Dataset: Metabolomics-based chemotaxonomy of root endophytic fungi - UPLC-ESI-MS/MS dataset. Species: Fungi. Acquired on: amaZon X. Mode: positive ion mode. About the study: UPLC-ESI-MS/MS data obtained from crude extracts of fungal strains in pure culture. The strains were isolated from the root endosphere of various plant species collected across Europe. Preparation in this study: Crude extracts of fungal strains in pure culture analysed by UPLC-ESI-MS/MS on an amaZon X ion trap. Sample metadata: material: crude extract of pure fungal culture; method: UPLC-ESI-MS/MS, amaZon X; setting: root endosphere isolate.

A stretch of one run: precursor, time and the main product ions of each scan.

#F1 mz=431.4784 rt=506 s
<ms2>
<ion mz="119.1116" intensity="2"/>
<ion mz="127.0477" intensity="1"/>
<ion mz="154.9502" intensity="1"/>
<ion mz="157.0476" intensity="2"/>
<ion mz="161.0862" intensity="10"/>
<ion mz="167.0122" intensity="3"/>
<ion mz="171.0274" intensity="2"/>
<ion mz="181.0504" intensity="2"/>
<ion mz="185.1468" intensity="1"/>
<ion mz="199.0594" intensity="5"/>
<ion mz="200.1144" intensity="2"/>
<ion mz="223.0961" intensity="4"/>
<ion mz="224.1446" intensity="2"/>
<ion mz="225.0894" intensity="1"/>
<ion mz="241.1516" intensity="16"/>
<ion mz="242.1501" intensity="1"/>
<ion mz="243.1303" intensity="3"/>
<ion mz="251.1217" intensity="2"/>
<ion mz="259.1121" intensity="2"/>
<ion mz="268.8246" intensity="2"/>
<ion mz="269.0995" intensity="9"/>
<ion mz="270.0385" intensity="2"/>
<ion mz="287.1310" intensity="100"/>
<ion mz="288.1213" intensity="14"/>
<ion mz="289.1091" intensity="2"/>
<ion mz="305.1370" intensity="20"/>
<ion mz="306.1812" intensity="6"/>
<ion mz="351.0856" intensity="2"/>
<ion mz="367.0785" intensity="1"/>
<ion mz="369.2408" intensity="2"/>
<ion mz="395.1317" intensity="2"/>
<ion mz="396.1634" intensity="2"/>
<ion mz="412.6613" intensity="1"/>
<ion mz="413.1207" intensity="38"/>
<ion mz="414.1218" intensity="9"/>
<ion mz="415.1464" intensity="2"/>
</ms2>

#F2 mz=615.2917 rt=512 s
<ms2>
<ion mz="265.2169" intensity="6"/>
<ion mz="281.1586" intensity="23"/>
<ion mz="282.1456" intensity="6"/>
<ion mz="283.1530" intensity="11"/>
<ion mz="284.1218" intensity="3"/>
<ion mz="295.0641" intensity="6"/>
<ion mz="309.1655" intensity="7"/>
<ion mz="325.1061" intensity="4"/>
<ion mz="327.2000" intensity="5"/>
<ion mz="333.0956" intensity="3"/>
<ion mz="343.1263" intensity="12"/>
<ion mz="365.0954" intensity="3"/>
<ion mz="367.1935" intensity="3"/>
<ion mz="377.1023" intensity="11"/>
<ion mz="409.1578" intensity="50"/>
<ion mz="410.2103" intensity="14"/>
<ion mz="425.2271" intensity="16"/>
<ion mz="426.2068" intensity="17"/>
<ion mz="427.1928" intensity="79"/>
<ion mz="428.1397" intensity="17"/>
<ion mz="453.1483" intensity="48"/>
<ion mz="454.1692" intensity="9"/>
<ion mz="469.1625" intensity="63"/>
<ion mz="470.1626" intensity="49"/>
<ion mz="471.1713" intensity="70"/>
<ion mz="472.1888" intensity="19"/>
<ion mz="473.1795" intensity="4"/>
<ion mz="489.1507" intensity="4"/>
<ion mz="553.1780" intensity="8"/>
<ion mz="555.1853" intensity="4"/>
<ion mz="570.1005" intensity="4"/>
<ion mz="571.1808" intensity="16"/>
<ion mz="572.1832" intensity="6"/>
<ion mz="597.1509" intensity="100"/>
<ion mz="598.1570" intensity="30"/>
<ion mz="599.0642" intensity="7"/>
</ms2>

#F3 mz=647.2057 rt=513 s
<ms2>
<ion mz="199.0623" intensity="7"/>
<ion mz="281.1405" intensity="20"/>
<ion mz="283.1740" intensity="6"/>
<ion mz="325.0843" intensity="4"/>
<ion mz="327.1540" intensity="4"/>
<ion mz="343.1052" intensity="6"/>
<ion mz="375.1276" intensity="5"/>
<ion mz="377.1248" intensity="5"/>
<ion mz="425.1731" intensity="18"/>
<ion mz="426.2082" intensity="3"/>
<ion mz="427.1438" intensity="4"/>
<ion mz="441.1798" intensity="23"/>
<ion mz="442.1785" intensity="3"/>
<ion mz="443.3228" intensity="3"/>
<ion mz="453.2081" intensity="13"/>
<ion mz="457.2167" intensity="21"/>
<ion mz="458.1909" intensity="10"/>
<ion mz="459.1877" intensity="39"/>
<ion mz="460.1460" intensity="8"/>
<ion mz="469.1458" intensity="100"/>
<ion mz="470.1476" intensity="29"/>
<ion mz="471.1525" intensity="32"/>
<ion mz="472.1588" intensity="7"/>
<ion mz="501.1035" intensity="7"/>
<ion mz="502.1320" intensity="9"/>
<ion mz="503.1545" intensity="18"/>
<ion mz="504.0533" intensity="10"/>
<ion mz="519.1371" intensity="3"/>
<ion mz="541.1400" intensity="4"/>
<ion mz="585.2218" intensity="7"/>
<ion mz="601.1383" intensity="12"/>
<ion mz="602.1506" intensity="6"/>
<ion mz="603.1829" intensity="5"/>
<ion mz="629.1331" intensity="56"/>
<ion mz="630.1565" intensity="10"/>
<ion mz="645.3515" intensity="4"/>
</ms2>

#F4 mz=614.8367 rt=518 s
<ms2>
<ion mz="265.1537" intensity="2"/>
<ion mz="281.1811" intensity="30"/>
<ion mz="282.1305" intensity="8"/>
<ion mz="283.1210" intensity="12"/>
<ion mz="284.1806" intensity="2"/>
<ion mz="287.1199" intensity="3"/>
<ion mz="295.0301" intensity="2"/>
<ion mz="309.0595" intensity="5"/>
<ion mz="325.2259" intensity="2"/>
<ion mz="327.0965" intensity="18"/>
<ion mz="328.2007" intensity="2"/>
<ion mz="343.1599" intensity="15"/>
<ion mz="377.1244" intensity="3"/>
<ion mz="383.0942" intensity="2"/>
<ion mz="409.1773" intensity="27"/>
<ion mz="410.2096" intensity="8"/>
<ion mz="425.2007" intensity="63"/>
<ion mz="426.1902" intensity="22"/>
<ion mz="427.1969" intensity="56"/>
<ion mz="428.1463" intensity="12"/>
<ion mz="428.2672" intensity="2"/>
<ion mz="453.1859" intensity="8"/>
<ion mz="454.2255" intensity="2"/>
<ion mz="469.1695" intensity="100"/>
<ion mz="470.1894" intensity="25"/>
<ion mz="471.1497" intensity="84"/>
<ion mz="472.1632" intensity="16"/>
<ion mz="487.2299" intensity="3"/>
<ion mz="489.1246" intensity="3"/>
<ion mz="555.1746" intensity="3"/>
<ion mz="569.2204" intensity="13"/>
<ion mz="570.1597" intensity="4"/>
<ion mz="571.1763" intensity="7"/>
<ion mz="595.1539" intensity="2"/>
<ion mz="597.0866" intensity="19"/>
<ion mz="598.0955" intensity="6"/>
</ms2>

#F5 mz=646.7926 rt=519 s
<ms2>
<ion mz="198.9978" intensity="4"/>
<ion mz="281.1540" intensity="24"/>
<ion mz="282.1534" intensity="7"/>
<ion mz="325.1545" intensity="3"/>
<ion mz="327.1033" intensity="7"/>
<ion mz="343.1711" intensity="4"/>
<ion mz="359.0537" intensity="3"/>
<ion mz="375.1400" intensity="5"/>
<ion mz="376.1892" intensity="3"/>
<ion mz="425.1974" intensity="14"/>
<ion mz="426.2068" intensity="6"/>
<ion mz="440.1346" intensity="5"/>
<ion mz="441.1929" intensity="20"/>
<ion mz="442.2513" intensity="6"/>
<ion mz="453.0449" intensity="3"/>
<ion mz="457.1961" intensity="54"/>
<ion mz="458.2104" intensity="12"/>
<ion mz="459.2104" intensity="23"/>
<ion mz="460.2540" intensity="6"/>
<ion mz="469.1511" intensity="100"/>
<ion mz="470.1721" intensity="26"/>
<ion mz="471.1993" intensity="20"/>
<ion mz="483.9703" intensity="6"/>
<ion mz="501.0983" intensity="11"/>
<ion mz="502.1057" intensity="8"/>
<ion mz="503.1641" intensity="40"/>
<ion mz="504.0847" intensity="5"/>
<ion mz="519.1158" intensity="6"/>
<ion mz="520.0563" intensity="18"/>
<ion mz="521.0994" intensity="5"/>
<ion mz="555.1804" intensity="3"/>
<ion mz="601.1879" intensity="20"/>
<ion mz="602.2188" intensity="8"/>
<ion mz="629.1998" intensity="19"/>
<ion mz="630.1319" intensity="4"/>
<ion mz="644.2755" intensity="3"/>
</ms2>

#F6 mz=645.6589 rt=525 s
<ms2>
<ion mz="353.1713" intensity="12"/>
<ion mz="354.2181" intensity="3"/>
<ion mz="457.1714" intensity="1"/>
<ion mz="469.1767" intensity="2"/>
<ion mz="509.2989" intensity="100"/>
<ion mz="510.2424" intensity="31"/>
<ion mz="511.2724" intensity="5"/>
<ion mz="643.2836" intensity="2"/>
</ms2>

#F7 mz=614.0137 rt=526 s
<ms2>
<ion mz="281.1517" intensity="35"/>
<ion mz="282.1669" intensity="12"/>
<ion mz="283.2086" intensity="4"/>
<ion mz="327.1662" intensity="3"/>
<ion mz="343.1674" intensity="7"/>
<ion mz="382.1472" intensity="2"/>
<ion mz="385.2406" intensity="2"/>
<ion mz="396.2093" intensity="2"/>
<ion mz="400.0866" intensity="2"/>
<ion mz="409.1220" intensity="5"/>
<ion mz="425.1734" intensity="100"/>
<ion mz="426.1570" intensity="17"/>
<ion mz="427.1921" intensity="19"/>
<ion mz="431.1784" intensity="3"/>
<ion mz="432.1474" intensity="2"/>
<ion mz="443.1473" intensity="1"/>
<ion mz="451.2162" intensity="2"/>
<ion mz="453.1806" intensity="2"/>
<ion mz="469.1513" intensity="78"/>
<ion mz="470.1447" intensity="24"/>
<ion mz="471.1096" intensity="27"/>
<ion mz="472.1203" intensity="3"/>
<ion mz="477.0628" intensity="2"/>
<ion mz="487.0746" intensity="8"/>
<ion mz="488.2413" intensity="2"/>
<ion mz="527.9910" intensity="2"/>
<ion mz="544.1468" intensity="2"/>
<ion mz="553.2625" intensity="2"/>
<ion mz="554.2272" intensity="2"/>
<ion mz="569.1936" intensity="22"/>
<ion mz="570.1638" intensity="9"/>
<ion mz="571.0377" intensity="5"/>
<ion mz="595.0164" intensity="3"/>
<ion mz="595.3076" intensity="3"/>
<ion mz="597.0292" intensity="2"/>
<ion mz="597.2096" intensity="2"/>
</ms2>

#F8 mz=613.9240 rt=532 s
<ms2>
<ion mz="281.1697" intensity="21"/>
<ion mz="282.1183" intensity="4"/>
<ion mz="283.1941" intensity="9"/>
<ion mz="287.0460" intensity="3"/>
<ion mz="335.1351" intensity="5"/>
<ion mz="343.0891" intensity="5"/>
<ion mz="365.1671" intensity="2"/>
<ion mz="409.1858" intensity="12"/>
<ion mz="425.2132" intensity="29"/>
<ion mz="426.1187" intensity="7"/>
<ion mz="427.1900" intensity="52"/>
<ion mz="428.1778" intensity="5"/>
<ion mz="431.1195" intensity="4"/>
<ion mz="432.0013" intensity="2"/>
<ion mz="449.1864" intensity="3"/>
<ion mz="453.1805" intensity="31"/>
<ion mz="454.1229" intensity="5"/>
<ion mz="469.1355" intensity="100"/>
<ion mz="470.1677" intensity="22"/>
<ion mz="471.1559" intensity="48"/>
<ion mz="472.1436" intensity="3"/>
<ion mz="479.2994" intensity="3"/>
<ion mz="487.1362" intensity="4"/>
<ion mz="489.1670" intensity="20"/>
<ion mz="497.1734" intensity="8"/>
<ion mz="509.2164" intensity="4"/>
<ion mz="527.0839" intensity="5"/>
<ion mz="549.0981" intensity="11"/>
<ion mz="550.1794" intensity="6"/>
<ion mz="551.1431" intensity="6"/>
<ion mz="553.1035" intensity="5"/>
<ion mz="569.1896" intensity="15"/>
<ion mz="570.1553" intensity="8"/>
<ion mz="571.2174" intensity="11"/>
<ion mz="581.3344" intensity="2"/>
<ion mz="597.1570" intensity="18"/>
</ms2>

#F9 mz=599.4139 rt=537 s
<ms2>
<ion mz="167.0278" intensity="5"/>
<ion mz="267.1124" intensity="3"/>
<ion mz="311.1581" intensity="3"/>
<ion mz="394.3256" intensity="1"/>
<ion mz="411.1758" intensity="100"/>
<ion mz="412.1371" intensity="15"/>
<ion mz="413.1980" intensity="2"/>
<ion mz="453.2692" intensity="2"/>
<ion mz="454.2712" intensity="1"/>
<ion mz="455.1575" intensity="71"/>
<ion mz="456.1519" intensity="19"/>
<ion mz="457.2108" intensity="1"/>
<ion mz="553.0844" intensity="1"/>
<ion mz="555.1804" intensity="2"/>
</ms2>

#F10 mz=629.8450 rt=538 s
<ms2>
<ion mz="265.0794" intensity="4"/>
<ion mz="281.1439" intensity="30"/>
<ion mz="282.1672" intensity="6"/>
<ion mz="283.1627" intensity="5"/>
<ion mz="309.1153" intensity="3"/>
<ion mz="325.1431" intensity="4"/>
<ion mz="327.1448" intensity="5"/>
<ion mz="343.0428" intensity="7"/>
<ion mz="359.2417" intensity="3"/>
<ion mz="381.1367" intensity="4"/>
<ion mz="409.2529" intensity="3"/>
<ion mz="425.1959" intensity="28"/>
<ion mz="426.0948" intensity="10"/>
<ion mz="441.1990" intensity="72"/>
<ion mz="442.2776" intensity="18"/>
<ion mz="443.2307" intensity="32"/>
<ion mz="451.1651" intensity="3"/>
<ion mz="453.1379" intensity="8"/>
<ion mz="461.0732" intensity="4"/>
<ion mz="469.1411" intensity="100"/>
<ion mz="470.1505" intensity="20"/>
<ion mz="471.1316" intensity="17"/>
<ion mz="485.1200" intensity="5"/>
<ion mz="487.1742" intensity="13"/>
<ion mz="503.1775" intensity="9"/>
<ion mz="525.2358" intensity="2"/>
<ion mz="569.1575" intensity="14"/>
<ion mz="570.2033" intensity="4"/>
<ion mz="585.1583" intensity="30"/>
<ion mz="586.1506" intensity="19"/>
<ion mz="587.2069" intensity="4"/>
<ion mz="592.1918" intensity="3"/>
<ion mz="597.1099" intensity="5"/>
<ion mz="610.9994" intensity="3"/>
<ion mz="611.2490" intensity="3"/>
<ion mz="613.1836" intensity="10"/>
</ms2>

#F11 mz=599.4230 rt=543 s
<ms2>
<ion mz="167.0118" intensity="4"/>
<ion mz="265.1710" intensity="5"/>
<ion mz="266.1688" intensity="2"/>
<ion mz="267.1506" intensity="5"/>
<ion mz="283.1484" intensity="1"/>
<ion mz="309.1511" intensity="2"/>
<ion mz="311.1198" intensity="5"/>
<ion mz="329.0224" intensity="2"/>
<ion mz="365.2413" intensity="3"/>
<ion mz="403.2954" intensity="1"/>
<ion mz="409.2146" intensity="59"/>
<ion mz="410.2190" intensity="20"/>
<ion mz="411.2256" intensity="100"/>
<ion mz="412.2113" intensity="21"/>
<ion mz="413.2489" intensity="13"/>
<ion mz="425.2668" intensity="2"/>
<ion mz="427.2213" intensity="3"/>
<ion mz="429.1239" intensity="3"/>
<ion mz="441.2066" intensity="2"/>
<ion mz="445.0013" intensity="2"/>
<ion mz="453.1746" intensity="50"/>
<ion mz="454.1701" intensity="13"/>
<ion mz="455.1586" intensity="92"/>
<ion mz="456.2109" intensity="20"/>
<ion mz="471.1429" intensity="3"/>
<ion mz="473.2246" intensity="3"/>
<ion mz="515.2048" intensity="1"/>
<ion mz="539.1292" intensity="2"/>
<ion mz="553.1193" intensity="9"/>
<ion mz="554.1797" intensity="4"/>
<ion mz="555.2266" intensity="8"/>
<ion mz="556.2769" intensity="2"/>
<ion mz="562.0824" intensity="2"/>
<ion mz="569.1281" intensity="2"/>
<ion mz="579.2805" intensity="2"/>
<ion mz="580.2660" intensity="2"/>
</ms2>

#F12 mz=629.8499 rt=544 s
<ms2>
<ion mz="199.0188" intensity="3"/>
<ion mz="281.1775" intensity="25"/>
<ion mz="282.1214" intensity="3"/>
<ion mz="283.1967" intensity="6"/>
<ion mz="299.1893" intensity="3"/>
<ion mz="343.1396" intensity="6"/>
<ion mz="345.0610" intensity="3"/>
<ion mz="381.1370" intensity="5"/>
<ion mz="409.2130" intensity="7"/>
<ion mz="411.2145" intensity="21"/>
<ion mz="425.2547" intensity="18"/>
<ion mz="426.2373" intensity="4"/>
<ion mz="441.2383" intensity="100"/>
<ion mz="442.2103" intensity="24"/>
<ion mz="443.2094" intensity="32"/>
<ion mz="453.1858" intensity="27"/>
<ion mz="455.1740" intensity="12"/>
<ion mz="469.1802" intensity="74"/>
<ion mz="470.1335" intensity="18"/>
<ion mz="471.1668" intensity="16"/>
<ion mz="485.1425" intensity="20"/>
<ion mz="487.1300" intensity="10"/>
<ion mz="503.2143" intensity="5"/>
<ion mz="555.1765" intensity="5"/>
<ion mz="569.1683" intensity="9"/>
<ion mz="571.1855" intensity="6"/>
<ion mz="585.2006" intensity="34"/>
<ion mz="586.1663" intensity="7"/>
<ion mz="587.2244" intensity="8"/>
<ion mz="597.1683" intensity="13"/>
<ion mz="598.0693" intensity="3"/>
<ion mz="599.1517" intensity="35"/>
<ion mz="609.3873" intensity="8"/>
<ion mz="610.0135" intensity="3"/>
<ion mz="611.1333" intensity="5"/>
<ion mz="613.1627" intensity="7"/>
</ms2>
